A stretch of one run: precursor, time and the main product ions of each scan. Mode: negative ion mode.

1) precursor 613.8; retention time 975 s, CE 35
<pre>
570.4 1000
</pre>

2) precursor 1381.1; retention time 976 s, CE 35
<pre>
1000.7 1000
1368.5 566
</pre>

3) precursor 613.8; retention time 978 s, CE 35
<pre>
323.0 399
419.1 120
421.1 89
475.5 154
525.9 162
528.3 319
547.6 151
570.1 187
582.6 958
586.4 224
590.2 1000
595.5 545
596.7 145
604.3 398
605.1 544
</pre>

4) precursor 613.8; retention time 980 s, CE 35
<pre>
521.7 121
525.9 467
539.8 257
549.9 112
560.8 438
567.2 219
567.8 364
569.2 914
582.8 508
590.6 564
595.2 417
596.3 1000
</pre>

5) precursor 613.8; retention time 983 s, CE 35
<pre>
460.1 182
467.9 758
483.3 240
513.9 217
560.3 738
568.1 611
570.1 427
582.2 568
583.7 1000
588.8 796
590.6 999
591.4 667
596.0 339
596.7 155
601.5 375
604.4 328
</pre>

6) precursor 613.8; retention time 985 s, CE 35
<pre>
524.2 462
539.0 142
558.7 171
567.8 750
578.2 95
582.1 364
584.9 316
590.3 273
591.3 1000
595.2 186
604.4 932
</pre>

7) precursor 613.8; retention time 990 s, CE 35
<pre>
182.9 88
201.2 107
468.0 477
478.6 156
525.8 83
529.6 219
559.8 399
567.0 404
567.6 606
572.1 112
591.3 63
595.8 146
604.9 1000
</pre>

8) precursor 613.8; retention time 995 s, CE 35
<pre>
395.9 138
537.8 110
551.4 161
554.0 350
558.8 129
566.8 207
567.8 172
569.8 273
571.5 294
581.3 329
584.9 264
586.9 153
590.2 620
594.8 1000
595.8 994
603.2 602
604.4 200
613.6 180
</pre>

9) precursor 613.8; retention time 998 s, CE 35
<pre>
173.0 209
305.7 111
523.8 133
525.7 75
550.8 230
561.6 185
565.8 141
567.3 153
568.2 117
581.9 1000
586.2 219
588.4 120
589.0 413
590.5 174
595.8 804
605.6 205
612.3 271
</pre>

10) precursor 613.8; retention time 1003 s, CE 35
<pre>
468.7 187
521.8 200
566.8 104
567.5 208
570.2 187
591.1 214
595.6 770
596.9 1000
614.2 880
</pre>

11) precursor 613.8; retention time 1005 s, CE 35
<pre>
437.9 118
496.1 110
554.4 145
567.4 870
569.8 1000
581.9 279
586.2 132
590.2 89
591.4 75
594.8 542
595.7 362
596.6 211
605.4 392
613.6 158
</pre>

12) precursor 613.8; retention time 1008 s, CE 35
<pre>
393.5 224
433.8 69
476.0 301
482.7 447
525.9 142
531.8 394
551.8 174
557.7 355
560.1 69
568.2 288
590.8 186
592.8 494
595.7 433
604.3 356
605.4 1000
</pre>

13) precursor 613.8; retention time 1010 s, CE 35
<pre>
381.9 288
467.8 142
476.9 564
477.8 723
525.9 294
560.8 158
567.9 847
581.5 526
589.0 340
590.9 575
595.4 1000
596.1 728
</pre>

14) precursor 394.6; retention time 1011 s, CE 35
<pre>
217.9 225
232.9 578
235.9 353
298.8 305
321.0 603
327.1 229
349.7 673
350.8 1000
372.2 523
376.9 735
385.4 225
</pre>

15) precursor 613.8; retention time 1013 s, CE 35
<pre>
525.3 565
526.0 920
538.5 725
540.6 580
541.2 521
544.9 247
545.8 229
549.5 959
560.4 434
561.8 1000
567.5 659
569.3 213
571.1 458
590.3 332
595.8 230
</pre>

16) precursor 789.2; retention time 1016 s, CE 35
<pre>
649.2 127
698.9 110
713.0 180
742.6 58
743.7 274
752.8 119
759.7 692
766.5 561
770.9 369
772.9 1000
774.8 93
</pre>

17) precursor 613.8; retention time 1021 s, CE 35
<pre>
523.9 79
526.0 482
567.8 1000
568.9 65
570.0 319
570.8 98
577.7 228
590.8 78
592.6 917
595.8 830
596.8 167
599.7 58
604.8 618
</pre>

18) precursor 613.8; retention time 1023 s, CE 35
<pre>
517.9 315
525.8 182
537.6 317
568.2 769
575.0 211
580.3 192
584.7 803
590.3 1000
591.4 159
596.1 492
605.0 433
</pre>

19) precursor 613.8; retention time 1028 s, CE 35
<pre>
465.5 385
511.2 125
552.0 224
568.3 517
569.5 144
590.2 487
595.2 1000
</pre>

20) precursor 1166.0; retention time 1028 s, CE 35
<pre>
668.4 125
1006.1 1000
1096.9 329
</pre>

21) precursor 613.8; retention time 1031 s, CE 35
<pre>
485.5 305
540.9 149
556.0 219
567.7 134
570.7 73
574.9 123
580.8 807
584.3 1000
585.7 755
590.3 352
591.2 685
604.4 242
</pre>

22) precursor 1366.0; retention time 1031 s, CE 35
<pre>
1106.1 569
1206.0 1000
1365.9 999
</pre>

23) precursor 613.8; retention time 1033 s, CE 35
<pre>
461.0 511
523.7 171
525.3 122
530.0 97
539.8 276
543.1 176
554.4 146
567.8 554
569.4 527
581.9 528
590.9 1000
595.6 346
604.9 460
606.6 595
</pre>

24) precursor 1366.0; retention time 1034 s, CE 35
<pre>
1206.0 1000
</pre>

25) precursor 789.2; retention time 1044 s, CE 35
<pre>
642.8 94
718.1 131
743.0 191
770.6 1000
</pre>

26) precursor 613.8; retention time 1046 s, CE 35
<pre>
197.8 185
435.7 563
467.9 338
526.0 342
567.8 721
569.8 1000
581.9 295
585.8 747
595.2 730
604.9 794
</pre>

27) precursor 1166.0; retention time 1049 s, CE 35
<pre>
485.2 33
1006.0 1000
1143.1 263
</pre>

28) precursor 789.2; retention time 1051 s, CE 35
<pre>
309.2 149
698.9 72
724.9 66
742.3 1000
743.9 124
771.6 127
779.8 252
</pre>

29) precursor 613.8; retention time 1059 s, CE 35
<pre>
480.2 140
523.6 1000
524.8 562
525.8 222
541.0 112
543.0 149
545.9 159
551.5 119
561.4 573
567.0 330
568.0 279
568.7 93
581.7 309
590.2 802
591.0 311
592.7 279
595.0 150
597.0 197
604.9 644
</pre>

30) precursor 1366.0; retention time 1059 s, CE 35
<pre>
1313.9 1000
</pre>

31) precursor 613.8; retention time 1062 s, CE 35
<pre>
525.7 429
567.7 292
571.2 118
572.7 1000
576.0 118
583.8 93
587.8 482
590.8 159
591.9 142
604.5 556
</pre>

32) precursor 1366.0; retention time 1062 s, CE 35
<pre>
1194.5 156
1205.9 1000
</pre>

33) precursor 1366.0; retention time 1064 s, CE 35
<pre>
1206.1 1000
</pre>

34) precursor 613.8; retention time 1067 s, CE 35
<pre>
525.5 562
552.0 237
565.6 193
567.6 374
568.3 130
568.9 145
590.4 179
596.1 769
604.4 1000
</pre>

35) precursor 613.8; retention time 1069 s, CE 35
<pre>
464.2 112
525.9 310
528.1 464
554.1 415
568.2 284
569.8 661
585.9 274
592.3 615
595.5 729
604.5 1000
</pre>

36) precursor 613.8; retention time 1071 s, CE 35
<pre>
389.5 148
525.7 309
539.8 149
567.7 1000
594.4 208
596.3 847
599.6 216
604.8 126
613.6 241
</pre>

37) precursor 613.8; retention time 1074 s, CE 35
<pre>
378.2 46
468.0 271
525.6 374
567.9 955
570.0 1000
590.8 165
595.0 454
596.2 86
614.0 110
</pre>

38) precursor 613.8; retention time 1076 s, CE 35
<pre>
468.6 173
471.4 464
525.8 752
528.6 95
546.8 302
567.9 717
569.7 294
571.3 281
585.0 1000
595.8 136
604.3 272
</pre>

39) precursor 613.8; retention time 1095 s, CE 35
<pre>
436.0 655
446.0 258
467.9 204
525.7 756
539.1 402
559.5 367
578.1 280
582.3 998
592.5 226
595.7 172
597.0 215
604.5 1000
605.4 589
613.6 215
</pre>

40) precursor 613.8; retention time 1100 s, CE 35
<pre>
481.8 150
523.9 426
525.7 1000
529.7 302
546.0 180
567.9 665
590.5 227
596.4 714
613.7 94
</pre>

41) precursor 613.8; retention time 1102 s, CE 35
<pre>
385.2 90
470.1 71
550.2 40
556.0 71
560.8 90
566.8 62
567.7 628
576.2 53
583.1 62
591.3 474
596.4 497
598.6 94
604.3 1000
605.0 434
</pre>

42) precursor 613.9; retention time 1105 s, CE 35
<pre>
467.9 157
525.3 49
530.2 201
554.0 305
570.0 71
586.7 506
590.5 789
604.5 1000
607.2 308
</pre>

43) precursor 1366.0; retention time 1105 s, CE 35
<pre>
470.2 571
1205.8 811
1345.6 1000
</pre>

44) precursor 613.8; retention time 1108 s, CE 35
<pre>
305.5 163
426.4 145
525.8 646
546.4 277
548.9 673
566.8 213
567.9 645
570.1 425
578.7 371
590.3 685
591.8 876
594.8 234
598.6 179
604.2 1000
604.9 315
</pre>

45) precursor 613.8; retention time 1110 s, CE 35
<pre>
414.3 169
525.6 117
529.7 99
541.0 312
556.6 182
567.8 905
569.0 1000
590.2 608
590.9 157
595.5 75
603.5 83
604.1 118
606.1 754
</pre>

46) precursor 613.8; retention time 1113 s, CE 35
<pre>
467.9 230
526.7 96
540.9 54
554.4 163
567.9 99
570.7 268
576.8 132
581.7 66
583.2 37
583.9 50
590.3 351
595.9 478
605.1 1000
</pre>

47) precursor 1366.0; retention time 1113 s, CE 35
<pre>
1302.4 1000
</pre>

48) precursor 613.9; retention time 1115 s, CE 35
<pre>
497.4 311
525.9 1000
543.3 231
572.8 146
579.4 243
595.9 558
</pre>

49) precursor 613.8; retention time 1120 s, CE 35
<pre>
279.0 328
507.9 246
524.0 269
524.9 278
525.9 447
536.9 169
537.8 398
567.2 346
568.0 1000
576.2 166
590.8 378
591.6 335
593.6 317
595.7 486
604.3 592
</pre>

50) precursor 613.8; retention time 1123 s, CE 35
<pre>
523.7 530
525.9 464
568.3 457
582.5 1000
</pre>

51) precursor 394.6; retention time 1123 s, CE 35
<pre>
299.2 118
306.1 110
320.1 78
327.0 226
341.0 86
347.7 340
348.5 703
349.5 1000
350.9 140
358.1 192
375.0 435
375.9 211
376.9 344
379.5 262
385.8 804
</pre>

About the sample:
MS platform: LTQ-FT (Thermo Fisher Scientific)
Run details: blank injection
Dataset: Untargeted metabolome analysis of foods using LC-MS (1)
